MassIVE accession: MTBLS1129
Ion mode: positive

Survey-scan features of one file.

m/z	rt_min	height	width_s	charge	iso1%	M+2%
806.561	9.85	2.3e3	12	-	-	-
229.142	9.86	6.9e3	3	-	-	-
220.026	9.88	4.7e3	1	-	-	-
166.105	9.88	6.5e3	13	-	-	-
416.362	9.88	6.4e3	6	1	32	-
415.358	9.89	2.3e3	4	-	-	-
152.118	9.91	2.3e3	22	-	-	-
832.579	9.92	3.0e3	37	-	-	-
625.390	9.97	3.7e3	19	-	-	-
236.073	9.98	4.5e3	18	-	-	-
450.290	10.00	3.2e3	49	-	-	-
209.202	10.00	1.9e4	2	-	-	-
141.000	10.00	7.7e3	1	-	-	-
310.313	10.00	7.4e3	1	-	-	-
316.931	10.00	6.8e3	2	-	-	-
280.096	10.00	5.6e3	2	-	-	-
382.315	10.00	3.7e3	1	-	-	-
132.057	10.00	3.3e3	2	-	-	-
100.112	10.00	3.1e3	44	-	-	-
217.104	10.01	1.0e4	46	-	-	-
166.106	10.01	6.4e3	17	-	-	-
236.070	10.01	5.1e3	8	-	-	-
413.264	10.01	4.3e3	47	-	-	-
766.568	10.01	2.7e3	29	-	-	-
230.141	10.01	2.7e3	5	-	-	-
725.554	10.01	3.5e3	25	-	-	-
218.151	10.01	2.5e3	12	-	-	-
229.139	10.02	8.0e3	22	-	-	-
703.578	10.02	2.6e3	4	-	-	-
226.952	10.03	2.7e3	11	-	-	-
744.588	10.03	2.6e3	15	1	43	-
279.092	10.03	9.2e3	75	-	-	-
810.595	10.04	4.7e3	36	-	-	-
444.329	10.05	3.5e3	66	-	-	-
806.566	10.06	2.4e3	8	-	-	-
724.563	10.09	3.4e3	4	-	-	-
682.560	10.09	5.4e3	5	1	45	-
520.510	10.09	3.0e3	6	-	-	-
723.556	10.10	1.6e4	6	1	23	-
577.413	10.14	2.4e3	20	-	-	-
